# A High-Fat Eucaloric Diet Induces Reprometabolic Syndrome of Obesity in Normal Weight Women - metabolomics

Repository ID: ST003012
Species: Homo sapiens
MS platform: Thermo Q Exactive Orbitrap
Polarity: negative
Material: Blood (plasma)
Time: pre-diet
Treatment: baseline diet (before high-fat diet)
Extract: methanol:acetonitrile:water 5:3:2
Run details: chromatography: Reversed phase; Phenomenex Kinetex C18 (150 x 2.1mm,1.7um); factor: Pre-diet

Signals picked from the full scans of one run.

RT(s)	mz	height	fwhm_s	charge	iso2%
62	125.054	1.5e4	9	-	-
62	166.025	1.4e4	31	-	-
63	140.034	1.8e4	44	-	-
63	100.998	2.2e5	4	-	-
63	99.990	3.9e4	3	-	-
64	135.019	4.3e4	39	-	-
64	76.003	3.7e4	58	-	-
64	134.895	3.5e4	7	-	-
64	168.041	3.2e4	45	-	-
64	66.008	3.1e4	40	-	-
64	113.071	2.7e4	17	-	-
64	130.013	2.3e4	37	-	-
64	160.051	2.1e4	34	-	-
64	94.040	2.0e4	32	-	-
64	189.077	1.9e4	13	-	-
64	157.051	1.8e4	16	-	-
64	187.062	1.7e4	16	-	-
64	138.018	1.7e4	22	-	-
64	184.072	1.6e4	35	-	-
64	116.941	1.5e4	8	-	-
64	135.044	1.5e4	21	-	-
64	159.066	1.4e4	28	-	-
64	93.000	1.3e4	13	-	-
64	89.034	1.2e4	3	-	-
64	181.072	1.2e4	9	-	-
64	122.035	2.3e5	40	-	-
64	111.019	1.9e5	40	-	-
64	174.954	1.6e5	40	-	-
64	158.938	7.7e4	39	-	-
64	123.019	7.7e4	42	-	-
64	141.029	6.6e4	39	-	-
64	93.008	5.6e4	43	-	-
64	116.924	5.4e4	18	-	-
64	107.035	3.3e4	21	-	-
64	94.003	2.8e4	41	-	-
64	142.025	2.6e4	48	-	-
64	124.039	2.6e4	29	-	-
64	157.005	2.3e4	16	-	-
64	180.041	2.3e4	35	-	-
64	159.040	2.3e4	37	-	-
64	167.057	2.1e4	15	-	-
64	149.035	1.9e4	39	-	-
64	154.025	1.9e4	35	-	-
64	137.054	1.9e4	31	-	-
64	157.025	1.8e4	18	-	-
64	209.067	1.7e4	19	-	-
64	274.884	1.6e4	36	-	-
64	162.030	1.6e4	41	-	-
64	192.077	1.4e4	8	-	-
64	108.027	1.4e4	25	-	-
64	199.170	1.4e4	41	-	-
64	196.072	1.3e4	8	-	-
64	173.046	1.3e4	22	-	-
64	159.030	1.3e4	3	-	-
64	171.066	1.2e4	21	-	-
64	165.041	3.3e4	12	-	-
64	156.040	2.9e4	36	-	-
64	139.943	1.7e4	14	-	-
64	116.938	1.6e4	2	-	-
64	159.102	1.6e4	13	-	-
64	116.893	1.5e4	19	-	-
66	167.046	2.3e4	20	-	-
66	282.042	1.3e4	8	-	-
67	235.974	7.2e4	43	-	-
67	243.909	4.4e4	31	-	-
67	96.983	3.9e4	45	-	-
67	275.881	1.9e4	31	-	-
67	206.944	1.6e4	24	-	-
67	163.952	1.5e4	20	-	-
67	176.046	1.4e4	10	-	-
68	156.998	7.3e4	49	-	-
68	126.018	3.6e4	43	-	-
68	107.043	3.3e4	20	-	-
68	271.941	3.1e4	41	-	-
68	147.044	3.0e4	12	-	-
68	84.021	2.5e4	44	-	-
68	110.974	2.1e4	32	-	-
68	161.913	2.0e4	34	-	-
68	131.035	1.8e4	5	-	-
68	126.904	1.6e4	38	-	-
68	136.936	1.5e4	40	-	-
68	289.897	1.4e4	18	-	-
68	134.046	1.3e4	12	-	-
68	147.030	1.3e4	31	-	-
69	204.063	2.6e4	12	-	-
69	242.873	2.3e4	42	-	-
69	83.026	1.7e4	16	-	-
69	118.926	2.8e5	15	-	-
69	154.946	2.5e5	40	-	-
69	173.957	2.1e5	40	1	-
69	234.976	8.5e4	46	-	-
69	236.971	3.3e4	40	-	-
69	260.060	3.2e4	12	-	-
69	160.938	2.1e4	36	-	-
69	187.014	1.6e4	6	-	-
69	233.924	1.3e4	33	-	-
69	111.044	1.2e4	14	-	-
69	221.067	1.2e4	23	-	-
69	155.946	2.6e4	40	-	-
69	176.046	1.4e4	17	-	-
70	145.024	1.6e4	34	-	-
71	257.925	5.1e4	39	-	-
71	80.024	2.7e4	30	-	-
71	131.035	1.9e4	2	-	-
71	177.041	1.4e4	24	-	-
71	124.998	1.3e4	19	-	-
71	185.118	1.3e4	27	-	-
71	187.874	1.2e4	10	-	-
72	189.002	1.2e5	15	-	-
72	88.003	7.6e4	37	-	-
72	115.014	6.3e4	39	-	-
72	112.003	4.1e4	38	-	-
72	237.007	3.4e4	10	-	-
72	177.967	3.0e4	42	-	-
72	114.030	2.8e4	37	-	-
72	67.029	2.1e4	48	-	-
72	142.982	2.0e4	40	-	-
72	208.934	1.8e4	42	-	-
72	205.073	1.8e4	26	-	-
72	123.030	1.6e4	34	-	-
72	100.022	1.5e4	26	-	-
72	123.038	1.4e4	37	-	-
72	130.094	1.3e4	3	-	-
72	126.038	1.2e4	34	-	-
72	92.024	4.0e5	40	1	-
72	85.003	3.6e5	39	-	-
72	76.969	2.6e5	45	-	-
72	95.979	2.2e5	45	-	-
72	96.976	1.5e5	34	-	-
72	90.018	9.0e4	36	-	-
72	118.931	8.7e4	44	-	-
72	232.979	8.7e4	40	-	-
72	156.000	8.5e4	49	-	-
72	117.029	5.0e4	32	-	-
72	84.019	4.3e4	44	-	-
72	220.960	4.3e4	41	-	-
72	104.024	3.6e4	25	-	-
72	234.872	3.1e4	45	-	-
72	141.985	3.1e4	37	-	-
72	144.922	2.8e4	31	-	-
72	232.059	2.7e4	13	-	-
72	122.974	2.6e4	15	-	-
72	134.895	2.5e4	2	-	-
72	118.013	2.4e4	36	-	-
72	87.027	2.4e4	21	-	-
72	79.956	2.4e4	16	-	-
72	99.027	2.3e4	19	-	-
72	158.056	1.8e4	6	-	-
72	214.072	1.8e4	10	-	-
72	109.014	1.8e4	8	-	-
72	144.040	1.6e4	30	-	-
72	139.943	1.5e4	17	-	-
72	132.019	1.5e4	37	-	-
72	190.928	1.5e4	30	-	-
72	244.029	1.3e4	7	-	-
72	156.990	1.3e4	16	-	-
72	176.883	1.3e4	6	-	-
72	197.067	1.2e4	8	-	-
73	192.077	1.4e4	13	-	-
74	188.010	2.0e5	15	1	-
74	107.049	4.5e4	14	-	-
74	127.014	4.4e4	41	-	-
74	187.015	1.8e4	6	-	-
75	310.903	2.6e4	34	-	-
75	149.060	2.2e4	15	-	-
75	117.931	1.4e4	10	-	-
76	207.077	1.8e4	15	-	-
76	211.919	2.4e4	41	-	-
76	121.003	1.3e4	35	-	-
78	116.924	5.6e4	7	-	-
79	106.013	2.3e4	39	-	-
79	290.894	1.5e4	31	-	-
81	116.931	5.3e4	34	-	-
81	293.892	1.6e4	35	-	-
81	234.920	3.3e4	32	-	-
81	196.910	1.3e4	18	-	-
82	100.998	2.5e5	5	-	-
82	97.003	5.5e4	43	-	-
82	99.990	4.0e4	5	-	-
82	118.003	1.6e4	10	-	-
83	118.926	2.6e5	8	-	-
83	272.884	7.4e4	32	-	-
83	169.908	3.8e4	41	-	-
83	156.943	2.2e4	20	-	-
83	146.024	2.1e4	51	-	-
83	116.938	1.9e4	12	-	-
83	292.892	1.6e4	35	-	-
83	172.949	1.3e4	34	-	-
83	116.941	1.2e4	6	-	-
83	135.044	1.2e4	4	-	-
83	116.932	5.0e4	2	-	-
83	197.903	2.4e4	40	-	-
83	136.014	2.0e4	36	-	-
83	116.934	1.9e4	7	-	-
83	117.931	1.6e4	9	-	-
83	125.071	1.5e4	7	-	-
84	219.077	1.6e4	11	-	-
84	256.846	3.4e4	21	-	-
84	254.907	2.4e4	9	-	-
84	234.898	1.9e4	3	-	-
